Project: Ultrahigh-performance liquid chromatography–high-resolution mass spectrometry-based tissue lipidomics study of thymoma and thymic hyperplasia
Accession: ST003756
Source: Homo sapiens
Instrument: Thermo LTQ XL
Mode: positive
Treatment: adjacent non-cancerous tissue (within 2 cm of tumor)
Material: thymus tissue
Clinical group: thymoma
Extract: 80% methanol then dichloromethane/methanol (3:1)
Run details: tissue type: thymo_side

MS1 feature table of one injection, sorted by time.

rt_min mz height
13.74 811.664 3.0e3
13.76 800.668 1.3e4
13.77 748.620 6.8e4
13.77 614.570 2.9e4
13.77 460.267 8.6e3
13.81 799.666 2.8e4
13.83 749.622 2.3e4
13.83 586.538 1.4e4
13.83 793.671 8.8e3
13.83 102.125 4.8e3
13.83 198.706 2.9e3
13.85 785.650 3.8e3
13.85 158.117 3.4e3
13.85 591.493 3.3e3
13.87 830.682 3.0e3
13.88 662.570 4.0e4
13.88 690.601 2.2e4
13.88 587.542 4.6e3
13.88 923.771 3.1e3
13.90 145.169 7.3e4
13.90 530.345 1.9e4
13.90 1015.226 6.6e3
13.90 782.602 3.6e3
13.92 774.635 3.6e4
13.92 762.598 1.1e4
13.92 577.515 3.5e3
13.92 272.222 2.8e3
13.94 792.669 2.0e4
13.94 617.509 1.5e4
13.94 790.652 1.2e4
13.94 740.615 3.1e3
13.96 665.491 6.8e3
13.96 710.590 4.1e3
13.96 696.575 4.1e3
13.96 172.152 2.8e3
13.96 803.661 2.8e3
13.97 992.809 1.2e4
13.97 198.699 4.0e3
13.97 633.482 3.7e3
13.97 763.601 3.4e3
13.99 818.684 2.2e4
13.99 764.637 2.2e4
13.99 736.605 6.2e3
13.99 1014.726 5.7e3
13.99 791.656 5.5e3
13.99 659.498 4.8e3
13.99 818.588 3.5e3
13.99 723.593 3.3e3
13.99 698.591 2.9e3
14.01 358.367 2.8e4
14.01 825.484 4.0e3
14.03 643.524 1.7e4
14.03 691.506 5.6e3
14.03 799.470 4.1e3
14.03 730.572 3.1e3
14.05 851.713 3.2e3
14.06 949.786 9.6e3
14.06 993.213 8.4e3
14.06 634.611 8.0e3
14.06 552.569 6.8e3
14.06 722.590 6.2e3
14.06 359.370 4.9e3
14.06 766.617 4.5e3
14.06 866.704 3.9e3
14.06 980.772 3.6e3
14.06 880.720 3.5e3
14.06 158.117 3.0e3
14.06 668.652 2.9e3
14.08 196.814 7.6e3
14.08 822.678 4.9e3
14.08 820.663 4.7e3
14.08 951.803 3.9e3
14.08 935.734 3.8e3
14.08 958.730 3.8e3
14.08 846.679 3.2e3
14.08 603.526 3.0e3
14.08 1011.764 2.8e3
14.12 992.714 5.9e3
14.12 802.654 4.2e3
14.12 307.054 3.2e3
14.13 430.407 1.3e4
14.13 976.814 7.1e3
14.13 464.371 5.0e3
14.13 651.674 3.8e3
14.13 756.632 2.9e3
14.15 623.643 3.8e4
14.15 1108.768 7.4e3
14.15 167.012 5.1e3
14.15 952.758 4.8e3
14.15 312.016 4.7e3
14.15 784.664 4.1e3
14.15 794.648 3.9e3
14.15 736.540 3.4e3
14.15 892.719 3.2e3
14.15 1073.802 3.2e3
14.15 666.616 2.8e3
14.17 996.766 1.2e4
14.17 764.602 2.9e3
14.17 779.655 2.8e3
14.19 664.586 3.7e4
14.19 516.424 2.3e4
14.19 692.617 2.0e4
14.19 196.817 8.4e3
14.19 968.735 7.8e3
14.19 970.701 7.0e3
14.19 968.809 5.0e3
14.19 806.647 4.0e3
14.19 338.341 3.4e3
14.19 171.185 3.3e3
14.19 800.649 2.8e3
14.21 1022.782 1.3e4
14.21 848.694 9.2e3
14.21 1044.767 7.1e3
14.21 844.699 4.5e3
14.21 431.382 4.5e3
14.21 825.697 3.7e3
14.21 629.552 3.1e3
14.21 1080.790 2.9e3
14.22 994.750 7.9e3
14.22 488.392 6.6e3
14.22 686.554 4.1e3
14.22 573.490 3.5e3
14.22 1042.751 3.0e3
14.24 630.616 7.0e3
14.24 876.726 7.0e3
14.24 517.427 5.3e3
14.24 971.703 5.1e3
14.24 689.610 4.3e3
14.24 1000.739 3.2e3
14.24 1070.784 3.1e3
14.24 838.673 3.1e3
14.26 813.766 4.6e3
14.26 978.755 4.1e3
14.26 796.664 3.8e3
14.26 701.251 3.7e3
14.26 882.735 3.2e3
14.26 852.690 3.0e3
14.28 883.645 3.2e4
14.28 835.663 1.8e4
14.28 716.638 1.8e4
14.28 738.622 1.6e4
14.28 814.663 9.9e3
14.28 732.589 9.2e3
14.28 949.190 5.9e3
14.28 203.423 4.6e3
14.28 198.695 4.3e3
14.28 675.674 4.1e3
14.28 158.081 2.8e3
14.29 972.731 1.7e4
14.29 688.607 9.5e3
14.29 1017.624 5.4e3
14.29 416.372 5.0e3
14.29 825.660 4.7e3
14.29 203.674 3.0e3
14.31 849.697 5.4e3
14.31 951.632 4.4e3
14.31 1004.770 4.2e3
14.33 790.630 5.2e4
14.33 816.645 3.5e4
14.33 782.649 6.1e3
14.33 940.778 4.2e3
14.33 813.778 3.8e3
14.33 813.581 2.9e3
14.34 842.660 5.0e3
14.34 812.652 4.0e3
14.34 800.647 3.6e3
14.34 788.760 3.1e3
14.34 829.635 2.8e3
14.36 594.581 5.9e4
14.36 632.632 3.9e4
14.36 809.648 2.7e4
14.36 788.698 1.4e4
14.36 647.456 1.3e4
14.36 925.617 7.0e3
14.36 799.643 6.5e3
14.36 1028.772 6.1e3
14.36 197.170 3.4e3
14.38 857.629 4.4e4
14.38 639.638 1.3e4
14.38 946.715 1.2e4
14.38 196.920 7.5e3
14.38 425.361 4.1e3
14.38 1007.791 3.2e3
14.38 1005.776 3.0e3
14.39 691.669 2.2e4
14.39 787.598 1.3e4
14.39 787.625 1.3e4
14.39 944.752 1.2e4
14.39 196.812 1.1e4
14.39 991.608 6.4e3
14.39 984.746 5.3e3
14.39 787.582 5.2e3
14.39 926.674 4.7e3
14.39 628.599 4.1e3
14.39 791.649 3.9e3
14.39 908.223 3.8e3
14.39 846.678 3.4e3
14.39 580.601 3.2e3
14.41 839.697 3.3e4
14.41 787.647 2.2e4
